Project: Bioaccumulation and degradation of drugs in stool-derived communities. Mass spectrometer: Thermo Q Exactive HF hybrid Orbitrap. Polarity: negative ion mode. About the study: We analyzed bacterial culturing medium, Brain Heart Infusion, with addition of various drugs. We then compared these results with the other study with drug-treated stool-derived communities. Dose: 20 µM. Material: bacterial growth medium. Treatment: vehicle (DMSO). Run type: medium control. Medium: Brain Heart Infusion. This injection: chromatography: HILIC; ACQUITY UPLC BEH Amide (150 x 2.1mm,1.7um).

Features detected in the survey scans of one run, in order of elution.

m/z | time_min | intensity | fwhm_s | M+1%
225.061 | 0.46 | 2.5e5 | 4 | -
204.027 | 0.46 | 2.2e5 | 3 | -
261.078 | 0.46 | 1.9e5 | 3 | -
170.870 | 0.46 | 1.9e5 | 3 | -
231.089 | 0.47 | 1.4e6 | 6 | 15
214.087 | 0.47 | 1.2e6 | 2 | 14
116.928 | 0.47 | 1.1e6 | 5 | -
222.113 | 0.47 | 4.9e5 | 3 | -
421.187 | 0.47 | 4.5e5 | 3 | 24
140.985 | 0.47 | 2.9e5 | 3 | -
167.931 | 0.47 | 2.8e5 | 3 | -
132.867 | 0.47 | 2.3e5 | 9 | -
134.864 | 0.47 | 1.7e5 | 9 | -
102.956 | 0.47 | 1.6e5 | 3 | -
411.158 | 0.47 | 1.5e5 | 3 | -
117.928 | 0.47 | 1.5e5 | 4 | -
217.030 | 0.47 | 1.5e5 | 3 | -
136.909 | 0.47 | 1.4e5 | 3 | -
210.113 | 0.47 | 1.4e5 | 7 | -
208.098 | 0.47 | 1.2e6 | 3 | 11
184.134 | 0.47 | 8.5e5 | 2 | -
189.040 | 0.47 | 5.5e5 | 4 | -
198.059 | 0.47 | 3.1e5 | 2 | -
152.071 | 0.47 | 2.3e5 | 3 | -
159.102 | 0.48 | 1.3e6 | 3 | 9
138.055 | 0.48 | 1.1e6 | 2 | -
313.177 | 0.48 | 1.1e6 | 2 | 16
172.080 | 0.48 | 9.9e5 | 2 | -
173.081 | 0.48 | 9.0e5 | 2 | -
228.160 | 0.48 | 8.5e5 | 2 | -
276.124 | 0.48 | 6.8e5 | 2 | 22
112.040 | 0.48 | 4.4e5 | 2 | -
194.082 | 0.48 | 4.2e5 | 3 | -
158.064 | 0.48 | 3.7e5 | 2 | -
262.109 | 0.48 | 3.6e5 | 2 | -
170.118 | 0.48 | 3.5e5 | 2 | -
194.045 | 0.48 | 2.5e5 | 8 | -
171.066 | 0.48 | 2.4e5 | 6 | -
274.109 | 0.48 | 1.7e5 | 2 | -
237.088 | 0.48 | 1.3e5 | 3 | -
268.080 | 0.49 | 1.0e6 | 3 | -
226.108 | 0.49 | 8.8e5 | 3 | 13
341.021 | 0.49 | 7.5e5 | 3 | 16
260.097 | 0.49 | 7.0e5 | 2 | -
115.039 | 0.49 | 6.8e5 | 2 | -
182.118 | 0.49 | 4.3e5 | 3 | -
128.107 | 0.49 | 3.8e5 | 3 | -
300.018 | 0.49 | 3.6e5 | 2 | -
256.098 | 0.49 | 3.1e5 | 2 | -
154.050 | 0.49 | 2.9e5 | 6 | -
242.082 | 0.49 | 2.7e5 | 2 | -
206.064 | 0.49 | 2.6e5 | 2 | -
258.051 | 0.49 | 2.6e5 | 2 | -
285.071 | 0.49 | 2.4e5 | 3 | -
255.088 | 0.49 | 2.4e5 | 2 | -
325.966 | 0.49 | 2.3e5 | 3 | -
456.229 | 0.49 | 2.1e5 | 2 | -
169.050 | 0.49 | 2.1e5 | 3 | -
327.963 | 0.49 | 2.1e5 | 2 | -
137.035 | 0.49 | 2.1e5 | 10 | -
157.086 | 0.49 | 2.0e5 | 2 | -
325.176 | 0.49 | 2.0e5 | 3 | -
369.167 | 0.49 | 1.9e5 | 2 | -
291.105 | 0.49 | 1.8e5 | 3 | -
295.015 | 0.49 | 1.8e5 | 2 | -
165.074 | 0.49 | 1.5e5 | 11 | -
336.068 | 0.49 | 1.4e5 | 2 | -
239.140 | 0.49 | 1.1e6 | 4 | 18
214.145 | 0.49 | 1.1e6 | 2 | -
401.193 | 0.49 | 9.2e5 | 2 | 18
283.076 | 0.49 | 4.6e5 | 2 | -
500.262 | 0.49 | 3.0e5 | 2 | -
387.177 | 0.49 | 2.9e5 | 3 | -
186.040 | 0.49 | 2.6e5 | 2 | -
423.175 | 0.49 | 2.5e5 | 2 | -
380.156 | 0.49 | 2.4e5 | 2 | -
353.101 | 0.49 | 2.3e5 | 2 | -
186.029 | 0.49 | 1.9e5 | 3 | -
125.060 | 0.49 | 1.8e5 | 2 | -
249.018 | 0.49 | 1.7e5 | 9 | -
347.161 | 0.49 | 1.7e5 | 3 | -
310.986 | 0.49 | 1.5e5 | 3 | -
232.065 | 0.49 | 1.5e5 | 4 | -
226.054 | 0.49 | 1.4e5 | 4 | -
266.140 | 0.49 | 1.3e5 | 3 | -
190.087 | 0.50 | 8.6e5 | 5 | -
262.145 | 0.50 | 7.5e5 | 3 | 15
401.229 | 0.50 | 7.4e5 | 3 | 21
244.098 | 0.50 | 5.5e5 | 5 | 24
212.093 | 0.50 | 5.3e5 | 5 | -
145.086 | 0.50 | 4.9e5 | 3 | -
168.102 | 0.50 | 2.6e5 | 5 | -
332.135 | 0.50 | 2.4e5 | 3 | -
248.093 | 0.50 | 2.4e5 | 4 | -
248.129 | 0.50 | 2.3e5 | 4 | -
285.146 | 0.51 | 8.6e5 | 6 | 17
153.022 | 0.51 | 4.4e5 | 3 | -
314.122 | 0.51 | 2.9e5 | 2 | -
269.060 | 0.51 | 2.4e5 | 4 | -
268.117 | 0.51 | 2.4e5 | 3 | -
435.214 | 0.51 | 2.3e5 | 2 | -
341.135 | 0.51 | 2.2e5 | 2 | -
236.105 | 0.51 | 1.9e5 | 4 | -
237.124 | 0.51 | 1.7e5 | 6 | -
179.001 | 0.51 | 1.6e5 | 2 | -
317.006 | 0.51 | 1.4e5 | 26 | -
98.024 | 0.51 | 1.5e6 | 3 | -
172.061 | 0.51 | 1.1e6 | 3 | -
162.055 | 0.51 | 9.6e5 | 7 | -
197.045 | 0.51 | 8.7e5 | 7 | -
387.214 | 0.51 | 3.0e5 | 3 | -
232.101 | 0.51 | 3.0e5 | 3 | -
201.113 | 0.51 | 2.8e5 | 2 | -
256.119 | 0.51 | 2.2e5 | 4 | -
139.039 | 0.51 | 1.8e5 | 3 | -
333.146 | 0.51 | 1.4e5 | 3 | -
331.133 | 0.51 | 1.4e5 | 2 | -
343.049 | 0.52 | 9.9e5 | 2 | -
225.124 | 0.52 | 7.8e5 | 5 | 15
157.050 | 0.52 | 6.4e5 | 3 | -
255.171 | 0.52 | 5.6e5 | 5 | 21
163.039 | 0.52 | 5.2e5 | 3 | -
177.040 | 0.52 | 4.3e5 | 5 | -
199.058 | 0.52 | 4.3e5 | 4 | -
230.996 | 0.52 | 4.1e5 | 4 | -
370.068 | 0.52 | 3.9e5 | 2 | -
194.996 | 0.52 | 3.5e5 | 3 | -
435.033 | 0.52 | 3.5e5 | 1 | -
259.192 | 0.52 | 3.4e5 | 2 | -
178.050 | 0.52 | 3.3e5 | 5 | -
269.187 | 0.52 | 3.1e5 | 3 | -
289.156 | 0.52 | 2.2e5 | 7 | -
231.160 | 0.52 | 2.2e5 | 3 | -
213.994 | 0.52 | 2.2e5 | 3 | -
267.135 | 0.52 | 2.1e5 | 9 | -
199.097 | 0.52 | 2.0e5 | 3 | -
196.097 | 0.52 | 1.9e5 | 8 | -
181.061 | 0.52 | 1.8e5 | 4 | -
114.092 | 0.52 | 1.4e5 | 6 | -
79.956 | 0.52 | 1.4e5 | 4 | -
187.097 | 0.53 | 1.5e6 | 2 | -
128.948 | 0.53 | 8.6e5 | 2 | -
354.240 | 0.53 | 7.9e5 | 3 | 21
139.003 | 0.53 | 5.7e5 | 1 | -
129.055 | 0.53 | 5.6e5 | 5 | -
152.035 | 0.53 | 5.1e5 | 3 | -
230.082 | 0.53 | 5.0e5 | 7 | -
391.034 | 0.53 | 4.7e5 | 2 | -
93.034 | 0.53 | 3.9e5 | 4 | -
143.034 | 0.53 | 3.6e5 | 3 | -
273.088 | 0.53 | 3.4e5 | 6 | -
297.145 | 0.53 | 2.6e5 | 5 | -
119.975 | 0.53 | 1.9e5 | 2 | -
272.114 | 0.53 | 1.5e5 | 6 | -
250.120 | 0.53 | 1.4e5 | 4 | -
110.024 | 0.54 | 4.8e5 | 2 | -
214.072 | 0.54 | 4.3e5 | 7 | -
253.119 | 0.54 | 3.4e5 | 3 | -
512.148 | 0.54 | 3.3e5 | 2 | -
273.125 | 0.54 | 3.2e5 | 6 | -
271.999 | 0.54 | 2.2e5 | 3 | -
253.002 | 0.54 | 2.0e5 | 2 | -
396.214 | 0.54 | 1.8e5 | 4 | -
240.124 | 0.54 | 1.5e5 | 11 | -
388.224 | 0.54 | 1.4e5 | 3 | -
238.108 | 0.54 | 1.5e6 | 6 | 15
127.039 | 0.54 | 1.5e6 | 4 | -
224.093 | 0.54 | 5.3e5 | 6 | -
283.130 | 0.54 | 5.3e5 | 4 | -
124.040 | 0.54 | 4.8e5 | 7 | -
329.234 | 0.54 | 3.6e5 | 3 | -
269.114 | 0.54 | 3.5e5 | 7 | -
358.166 | 0.54 | 3.0e5 | 3 | -
182.045 | 0.54 | 2.8e5 | 2 | -
188.897 | 0.54 | 2.8e5 | 3 | -
299.198 | 0.54 | 2.8e5 | 2 | -
327.005 | 0.54 | 2.3e5 | 4 | -
254.103 | 0.54 | 2.3e5 | 4 | -
190.894 | 0.54 | 2.2e5 | 2 | -
242.103 | 0.54 | 2.2e5 | 3 | -
302.140 | 0.54 | 2.1e5 | 5 | -
396.250 | 0.54 | 2.1e5 | 3 | -
188.986 | 0.54 | 2.0e5 | 5 | -
123.056 | 0.54 | 2.0e5 | 2 | -
203.128 | 0.54 | 1.9e5 | 2 | -
369.143 | 0.54 | 1.8e5 | 2 | -
466.160 | 0.54 | 1.8e5 | 2 | -
203.073 | 0.54 | 1.7e5 | 2 | -
202.928 | 0.54 | 1.6e5 | 4 | -
157.067 | 0.54 | 1.6e5 | 3 | -
266.016 | 0.54 | 1.5e5 | 3 | -
399.176 | 0.54 | 1.5e5 | 5 | -
290.104 | 0.54 | 1.5e5 | 5 | -
271.167 | 0.55 | 1.0e6 | 6 | -
126.019 | 0.55 | 8.4e5 | 2 | -
173.081 | 0.55 | 6.9e5 | 4 | -
205.073 | 0.55 | 4.7e5 | 4 | -
317.172 | 0.55 | 3.4e5 | 6 | -
355.128 | 0.55 | 3.4e5 | 3 | -
340.224 | 0.55 | 2.9e5 | 5 | -
241.156 | 0.55 | 2.9e5 | 6 | -
451.293 | 0.55 | 2.7e5 | 6 | -
329.172 | 0.55 | 2.3e5 | 5 | -
322.177 | 0.55 | 2.2e5 | 5 | -
252.948 | 0.55 | 2.2e5 | 2 | -
339.156 | 0.55 | 2.2e5 | 2 | -
139.006 | 0.55 | 2.1e5 | 2 | -
292.119 | 0.55 | 1.9e5 | 6 | -
319.166 | 0.55 | 1.7e5 | 4 | -
211.108 | 0.55 | 1.6e5 | 7 | -
94.029 | 0.55 | 1.6e5 | 6 | -
355.092 | 0.55 | 1.4e5 | 3 | -
281.026 | 0.55 | 1.4e5 | 8 | -
237.077 | 0.55 | 1.4e5 | 5 | -
271.130 | 0.56 | 9.5e5 | 7 | -
182.009 | 0.56 | 6.9e5 | 5 | -
242.013 | 0.56 | 6.2e5 | 4 | -
330.135 | 0.56 | 5.6e5 | 3 | -
250.108 | 0.56 | 4.5e5 | 5 | -
71.013 | 0.56 | 4.1e5 | 5 | -
309.146 | 0.56 | 3.2e5 | 3 | -
143.071 | 0.56 | 2.8e5 | 3 | -
245.093 | 0.56 | 2.6e5 | 3 | -
341.111 | 0.56 | 2.3e5 | 4 | -
352.188 | 0.56 | 1.8e5 | 4 | -
305.151 | 0.56 | 1.7e5 | 6 | -
278.140 | 0.56 | 1.6e5 | 7 | -
274.109 | 0.56 | 1.4e5 | 5 | -
213.038 | 0.56 | 1.4e5 | 2 | -
95.024 | 0.56 | 8.9e5 | 5 | -
285.182 | 0.56 | 7.0e5 | 6 | 19
165.019 | 0.56 | 5.0e5 | 5 | -
249.153 | 0.56 | 3.9e5 | 6 | -
421.187 | 0.56 | 3.2e5 | 3 | -
315.099 | 0.56 | 2.7e5 | 4 | -
309.125 | 0.56 | 2.5e5 | 2 | -
385.160 | 0.56 | 2.2e5 | 6 | -
437.291 | 0.56 | 1.7e5 | 3 | -
109.040 | 0.56 | 1.5e5 | 4 | -
167.034 | 0.57 | 7.9e5 | 4 | -
153.030 | 0.57 | 7.1e5 | 3 | -
275.140 | 0.57 | 6.4e5 | 3 | 17
138.019 | 0.57 | 3.2e5 | 7 | -
321.148 | 0.57 | 2.5e5 | 8 | -
249.007 | 0.57 | 1.9e5 | 3 | -
258.098 | 0.57 | 1.7e5 | 4 | -
187.108 | 0.57 | 1.4e5 | 17 | -
286.141 | 0.57 | 1.4e5 | 7 | -
216.980 | 0.58 | 4.6e5 | 6 | -
257.984 | 0.58 | 2.3e5 | 4 | -
261.125 | 0.58 | 1.5e5 | 4 | -
185.042 | 0.58 | 3.5e5 | 4 | -
143.051 | 0.58 | 2.0e5 | 4 | -
208.061 | 0.58 | 1.9e5 | 5 | -
326.209 | 0.58 | 1.6e5 | 5 | -
159.066 | 0.59 | 5.8e5 | 3 | -
174.059 | 0.59 | 4.0e5 | 7 | -
207.051 | 0.59 | 2.7e5 | 5 | -
199.072 | 0.59 | 2.6e5 | 3 | -
147.044 | 0.59 | 2.5e5 | 5 | -
333.028 | 0.59 | 2.3e5 | 3 | -
123.019 | 0.59 | 2.1e5 | 5 | -
290.161 | 0.59 | 1.8e5 | 3 | -
227.092 | 0.59 | 1.7e5 | 3 | -
272.170 | 0.59 | 1.6e5 | 6 | -
245.007 | 0.59 | 1.4e5 | 2 | -
272.133 | 0.59 | 1.3e5 | 6 | -
260.970 | 0.60 | 9.4e5 | 3 | -
323.099 | 0.60 | 8.8e5 | 2 | -
229.033 | 0.60 | 8.7e5 | 3 | -
279.109 | 0.60 | 3.9e5 | 3 | -
244.028 | 0.60 | 3.5e5 | 3 | -
301.974 | 0.60 | 3.1e5 | 3 | -
202.072 | 0.60 | 3.0e5 | 4 | -
180.030 | 0.60 | 2.5e5 | 4 | -
199.978 | 0.60 | 2.5e5 | 3 | -
345.080 | 0.60 | 2.2e5 | 2 | -
271.109 | 0.60 | 1.6e5 | 6 | -
325.185 | 0.60 | 1.5e5 | 4 | -
197.022 | 0.60 | 1.4e5 | 3 | -
179.046 | 0.60 | 1.4e5 | 5 | -
535.256 | 0.60 | 1.4e5 | 3 | -
142.032 | 0.61 | 1.3e6 | 4 | -
186.023 | 0.61 | 1.3e6 | 6 | -
220.098 | 0.61 | 1.0e6 | 3 | 11
257.114 | 0.61 | 8.7e5 | 6 | 17
228.033 | 0.61 | 6.3e5 | 7 | -
198.077 | 0.61 | 4.7e5 | 3 | -
295.086 | 0.61 | 4.6e5 | 3 | -
206.997 | 0.61 | 3.8e5 | 5 | -
204.070 | 0.61 | 3.6e5 | 3 | -
108.045 | 0.61 | 3.2e5 | 5 | -
262.109 | 0.61 | 3.1e5 | 4 | -
421.162 | 0.61 | 2.7e5 | 2 | -
241.029 | 0.61 | 2.5e5 | 5 | -
274.093 | 0.61 | 2.4e5 | 6 | -
212.038 | 0.61 | 2.2e5 | 5 | -
303.138 | 0.61 | 2.0e5 | 4 | -
334.151 | 0.61 | 2.0e5 | 3 | -
216.124 | 0.61 | 2.0e5 | 5 | -
175.097 | 0.61 | 1.9e5 | 3 | -
227.103 | 0.61 | 1.8e5 | 7 | -
184.043 | 0.61 | 1.8e5 | 6 | -
224.056 | 0.61 | 1.8e5 | 7 | -
371.144 | 0.61 | 1.7e5 | 6 | -
278.103 | 0.61 | 1.6e5 | 8 | -
209.082 | 0.61 | 1.6e5 | 8 | -
217.071 | 0.61 | 1.5e5 | 8 | -
359.033 | 0.61 | 1.4e5 | 4 | -
257.151 | 0.61 | 1.3e6 | 7 | -
303.156 | 0.61 | 4.4e5 | 7 | -
171.027 | 0.61 | 3.8e5 | 2 | -
128.071 | 0.61 | 2.9e5 | 8 | -
331.178 | 0.61 | 2.3e5 | 7 | -
240.086 | 0.61 | 2.3e5 | 5 | -
208.856 | 0.61 | 1.8e5 | 7 | -
111.957 | 0.61 | 1.8e5 | 7 | -
264.019 | 0.61 | 1.6e5 | 6 | -
205.035 | 0.61 | 1.5e5 | 3 | -
295.130 | 0.61 | 1.5e5 | 6 | -
345.203 | 0.61 | 1.4e5 | 3 | -
202.965 | 0.62 | 4.2e5 | 3 | -
283.166 | 0.62 | 2.6e5 | 7 | -
185.962 | 0.62 | 2.4e5 | 2 | -
78.985 | 0.63 | 5.9e5 | 3 | -
125.024 | 0.63 | 4.2e5 | 5 | -
180.981 | 0.63 | 4.1e5 | 11 | -
288.109 | 0.63 | 3.0e5 | 3 | -
293.097 | 0.63 | 2.3e5 | 7 | -
286.091 | 0.63 | 1.9e5 | 5 | -
366.134 | 0.63 | 1.8e5 | 4 | -
318.028 | 0.63 | 1.4e5 | 5 | -
189.858 | 0.63 | 1.1e6 | 8 | -
445.194 | 0.63 | 2.6e5 | 3 | -
144.045 | 0.64 | 7.7e5 | 5 | -
139.051 | 0.64 | 7.7e5 | 5 | -
334.162 | 0.64 | 5.7e5 | 4 | -
235.093 | 0.64 | 4.8e5 | 3 | -
178.965 | 0.64 | 3.7e5 | 3 | -
349.137 | 0.64 | 2.7e5 | 3 | -
394.141 | 0.64 | 2.2e5 | 7 | -
257.076 | 0.64 | 2.1e5 | 3 | -
257.819 | 0.64 | 1.6e5 | 7 | -
265.847 | 0.64 | 1.4e5 | 3 | -
320.146 | 0.65 | 1.5e6 | 4 | -
411.131 | 0.65 | 3.4e5 | 7 | 33
352.009 | 0.65 | 2.2e5 | 3 | -
258.154 | 0.65 | 1.8e5 | 6 | -
191.855 | 0.65 | 1.8e5 | 8 | -
140.071 | 0.65 | 1.4e5 | 11 | -
325.104 | 0.65 | 1.4e5 | 3 | -
306.131 | 0.66 | 4.7e5 | 8 | -
263.850 | 0.66 | 2.8e5 | 5 | -
334.126 | 0.66 | 1.9e5 | 6 | -
248.922 | 0.66 | 1.1e6 | 7 | -
145.050 | 0.66 | 1.0e6 | 3 | -
224.909 | 0.66 | 4.6e5 | 6 | -
366.152 | 0.66 | 4.2e5 | 7 | -
141.867 | 0.66 | 2.3e5 | 7 | -
167.931 | 0.66 | 2.1e5 | 8 | -
139.039 | 0.66 | 2.1e5 | 6 | -
255.822 | 0.66 | 1.7e5 | 7 | -
249.922 | 0.66 | 1.4e5 | 5 | -
308.967 | 0.66 | 1.3e5 | 4 | -
204.932 | 0.66 | 1.3e5 | 4 | -
131.034 | 0.67 | 1.2e6 | 3 | -
168.886 | 0.67 | 8.0e5 | 6 | -
212.884 | 0.67 | 4.7e5 | 5 | -
207.918 | 0.67 | 4.7e5 | 5 | -
245.895 | 0.67 | 3.0e5 | 5 | -
186.897 | 0.67 | 2.8e5 | 5 | -
240.902 | 0.67 | 2.5e5 | 5 | -
122.893 | 0.67 | 2.5e5 | 6 | -
322.104 | 0.67 | 1.4e5 | 4 | -
239.904 | 0.68 | 9.2e5 | 5 | -
290.869 | 0.68 | 6.3e5 | 5 | -
195.935 | 0.68 | 5.4e5 | 6 | -
195.953 | 0.68 | 2.9e5 | 6 | -
141.055 | 0.68 | 1.9e5 | 3 | -
129.975 | 0.68 | 1.6e5 | 6 | -
163.928 | 0.68 | 1.5e5 | 5 | -
124.040 | 0.68 | 1.4e6 | 6 | 8
195.906 | 0.68 | 1.4e6 | 5 | -
102.985 | 0.68 | 5.9e5 | 4 | -
264.088 | 0.68 | 5.4e5 | 5 | -
320.110 | 0.68 | 4.6e5 | 6 | -
337.993 | 0.68 | 3.4e5 | 5 | -
103.919 | 0.68 | 2.8e5 | 5 | -
121.076 | 0.68 | 2.8e5 | 3 | -
170.884 | 0.68 | 2.5e5 | 6 | -
404.104 | 0.68 | 2.2e5 | 9 | -
213.916 | 0.68 | 2.1e5 | 5 | -
292.896 | 0.68 | 1.8e5 | 5 | -
272.076 | 0.68 | 1.6e5 | 5 | -
368.147 | 0.68 | 1.5e5 | 5 | -
114.055 | 0.69 | 9.2e5 | 10 | -
349.115 | 0.69 | 3.1e5 | 5 | -
184.007 | 0.69 | 2.0e5 | 4 | -
431.215 | 0.69 | 1.4e5 | 6 | -
239.067 | 0.70 | 1.4e6 | 2 | 11
